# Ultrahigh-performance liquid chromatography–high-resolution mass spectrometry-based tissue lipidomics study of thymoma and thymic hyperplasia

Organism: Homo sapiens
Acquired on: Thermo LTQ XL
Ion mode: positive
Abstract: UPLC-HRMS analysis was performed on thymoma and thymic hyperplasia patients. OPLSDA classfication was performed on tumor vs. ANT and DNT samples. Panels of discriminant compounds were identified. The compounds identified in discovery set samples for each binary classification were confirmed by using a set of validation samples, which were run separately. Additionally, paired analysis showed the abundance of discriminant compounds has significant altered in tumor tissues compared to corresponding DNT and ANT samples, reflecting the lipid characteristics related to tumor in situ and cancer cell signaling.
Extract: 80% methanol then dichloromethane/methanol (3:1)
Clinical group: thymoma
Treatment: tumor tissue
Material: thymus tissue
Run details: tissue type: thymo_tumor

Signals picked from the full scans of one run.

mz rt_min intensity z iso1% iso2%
734.998 8.79 1.8e4 - - -
734.879 8.79 1.7e4 - - -
735.713 8.79 1.7e4 - - -
198.636 8.79 1.5e4 - - -
838.556 8.80 8.5e4 1 51 -
761.665 8.80 4.6e4 - - -
735.472 8.80 3.6e4 - - -
163.128 8.80 3.0e4 - - -
183.770 8.80 2.2e4 - - -
735.123 8.80 1.8e4 3 129 -
734.906 8.80 1.6e4 2 128 -
183.645 8.82 7.2e4 - - -
196.742 8.82 6.0e4 - - -
737.593 8.82 4.7e4 - - -
753.560 8.82 3.0e4 - - -
183.895 8.82 2.9e4 - - -
735.441 8.82 2.9e4 - - -
735.433 8.82 2.5e4 - - -
734.283 8.82 2.3e4 2 120 -
734.883 8.82 2.2e4 - - -
965.815 8.82 2.1e4 - - -
734.262 8.82 1.5e4 - - -
166.019 8.83 1.5e5 - - -
198.625 8.83 3.9e4 - - -
734.869 8.83 2.5e4 - - -
734.336 8.83 2.5e4 - - -
734.812 8.83 2.3e4 3 70 -
166.241 8.83 2.2e4 - - -
736.887 8.83 2.1e4 - - -
735.316 8.83 1.9e4 - - -
762.511 8.83 1.5e4 - - -
166.131 8.85 1.3e5 - - -
734.618 8.85 1.2e5 1 40 24
734.464 8.85 5.1e4 1 45 -
734.702 8.85 4.5e4 - - -
186.854 8.85 4.2e4 - - -
800.602 8.85 2.0e4 - - -
734.891 8.85 2.0e4 - - -
734.675 8.86 7.3e4 1 41 -
761.695 8.86 4.4e4 - - -
735.486 8.86 3.5e4 - - -
186.983 8.86 2.0e4 - - -
760.336 8.87 3.1e4 - - -
186.976 8.87 2.1e4 - - -
761.300 8.87 1.7e4 - - -
198.628 8.89 4.2e4 - - -
429.254 8.89 2.7e4 - - -
241.456 8.89 1.7e4 - - -
196.660 8.89 1.5e4 - - -
760.677 8.90 1.0e5 - - -
761.541 8.90 9.2e4 - - -
760.483 8.90 9.0e4 - - -
168.910 8.90 8.3e4 - - -
734.665 8.90 6.5e4 1 38 -
196.739 8.90 6.3e4 - - -
760.381 8.90 3.6e4 2 115 -
794.508 8.90 2.9e4 - - -
761.900 8.90 2.1e4 - - -
760.500 8.92 1.2e5 - - -
190.148 8.92 8.5e4 - - -
761.718 8.92 3.5e4 - - -
760.254 8.92 2.6e4 1 72 -
761.253 8.92 2.4e4 2 96 -
635.643 8.92 2.2e4 - - -
762.534 8.92 2.1e4 - - -
760.303 8.92 2.0e4 - - -
761.150 8.92 1.9e4 - - -
761.859 8.92 1.8e4 - - -
754.885 8.92 1.6e4 - - -
760.667 8.93 1.4e5 - - -
760.509 8.93 1.3e5 - - -
760.491 8.93 1.0e5 - - -
760.703 8.93 8.8e4 1 47 22
169.021 8.93 8.1e4 - - -
760.412 8.93 4.3e4 1 57 -
760.391 8.93 3.9e4 2 95 -
760.277 8.93 3.6e4 - - -
760.837 8.93 3.5e4 - - -
761.277 8.93 3.2e4 2 61 -
761.135 8.93 1.8e4 3 212 -
169.132 8.93 1.6e4 - - -
762.859 8.93 1.6e4 - - -
760.972 8.95 2.9e4 2 133 -
761.740 8.95 2.8e4 - - -
760.264 8.95 2.7e4 1 69 -
760.297 8.95 2.0e4 - - -
760.197 8.95 2.0e4 - - -
761.211 8.95 1.5e4 - - -
762.563 8.96 4.9e4 1 34 -
190.399 8.96 3.8e4 - - -
760.369 8.96 3.8e4 - - -
190.274 8.96 3.7e4 - - -
760.351 8.96 3.2e4 2 99 -
761.052 8.96 3.0e4 - - -
760.242 8.96 2.7e4 - - -
760.927 8.96 2.2e4 3 86 -
761.094 8.96 2.1e4 - - -
761.161 8.96 2.0e4 - - -
168.910 8.98 1.2e5 - - -
761.645 8.98 7.3e4 1 38 -
761.500 8.98 6.3e4 1 38 -
760.287 8.98 3.2e4 2 132 -
763.026 8.98 2.6e4 - - -
761.013 8.98 2.6e4 3 80 -
760.920 8.98 2.6e4 2 95 -
759.585 8.98 2.4e4 2 50 -
761.209 8.98 1.8e4 - - -
169.021 8.99 9.7e4 - - -
761.522 8.99 7.9e4 1 34 -
763.609 8.99 6.0e4 - - -
283.741 8.99 5.4e4 - - -
761.482 8.99 4.6e4 - - -
760.952 8.99 2.9e4 2 131 -
760.323 8.99 2.8e4 2 135 -
760.940 8.99 2.4e4 3 80 -
761.045 8.99 2.1e4 3 104 -
198.621 8.99 1.9e4 - - -
760.150 8.99 1.6e4 - - -
760.658 9.01 1.7e5 1 36 16
793.555 9.01 1.1e5 1 28 -
760.685 9.01 8.6e4 1 47 -
760.426 9.01 6.1e4 3 98 -
760.745 9.01 6.0e4 1 45 -
760.860 9.01 2.8e4 3 68 -
760.216 9.01 2.5e4 - - -
761.799 9.01 2.1e4 2 74 -
766.713 9.01 1.6e4 - - -
820.616 9.02 3.2e4 - - -
760.340 9.02 3.1e4 2 117 -
837.641 9.02 2.9e4 - - -
760.980 9.02 2.7e4 - - -
761.082 9.02 2.0e4 3 146 -
761.065 9.02 1.9e4 3 126 -
760.231 9.02 1.9e4 - - -
760.243 9.02 1.6e4 - - -
760.517 9.03 1.6e5 1 39 -
760.736 9.03 6.8e4 1 40 -
810.485 9.03 4.6e4 - - -
761.490 9.03 4.6e4 - - -
760.829 9.03 3.9e4 2 53 -
760.802 9.03 3.5e4 2 58 -
564.533 9.03 3.1e4 1 59 -
760.961 9.03 2.8e4 2 143 -
760.869 9.03 2.7e4 3 89 -
761.030 9.03 2.7e4 - - -
760.999 9.03 2.5e4 3 83 -
760.204 9.03 2.1e4 - - -
761.138 9.03 2.1e4 - - -
811.766 9.03 1.9e4 - - -
761.107 9.03 1.5e4 3 184 -
196.251 9.05 3.6e4 - - -
760.310 9.05 3.3e4 2 109 -
761.435 9.05 3.0e4 - - -
810.850 9.05 1.9e4 - - -
761.123 9.05 1.8e4 3 215 -
196.382 9.05 1.7e4 - - -
760.687 9.06 1.1e5 1 41 -
810.713 9.06 5.8e4 1 50 -
810.477 9.06 5.7e4 - - -
811.544 9.06 5.4e4 - - -
174.467 9.06 5.3e4 - - -
761.658 9.06 5.2e4 1 35 -
810.496 9.06 4.5e4 - - -
760.779 9.06 4.4e4 1 37 -
273.493 9.06 4.3e4 - - -
174.578 9.06 3.8e4 - - -
810.723 9.06 3.7e4 1 79 -
760.878 9.06 3.5e4 1 40 -
810.785 9.06 3.1e4 - - -
761.424 9.06 2.9e4 - - -
810.402 9.06 2.7e4 3 155 -
810.439 9.06 2.6e4 3 131 -
760.987 9.06 2.3e4 - - -
821.620 9.06 1.8e4 - - -
811.800 9.06 1.8e4 - - -
718.574 9.06 1.5e4 - - -
810.430 9.08 3.3e4 3 102 -
744.589 9.08 1.9e4 - - -
810.270 9.08 1.6e4 - - -
811.575 9.09 1.6e5 - - -
768.551 9.09 1.6e5 1 50 10
196.738 9.09 6.0e4 - - -
762.566 9.09 5.1e4 - - -
811.703 9.09 3.2e4 - - -
196.371 9.09 1.9e4 - - -
810.312 9.09 1.9e4 2 120 -
814.607 9.11 7.0e4 - - -
810.854 9.11 2.6e4 - - -
811.480 9.11 2.4e4 - - -
810.827 9.11 2.4e4 - - -
965.816 9.11 2.3e4 - - -
890.652 9.11 2.1e4 1 45 -
810.387 9.11 2.0e4 1 80 -
810.935 9.11 1.7e4 3 80 -
814.572 9.12 3.3e4 - - -
760.766 9.12 2.7e4 - - -
811.506 9.12 2.6e4 - - -
811.727 9.12 2.1e4 - - -
618.123 9.12 2.0e4 - - -
770.604 9.14 1.6e5 - - -
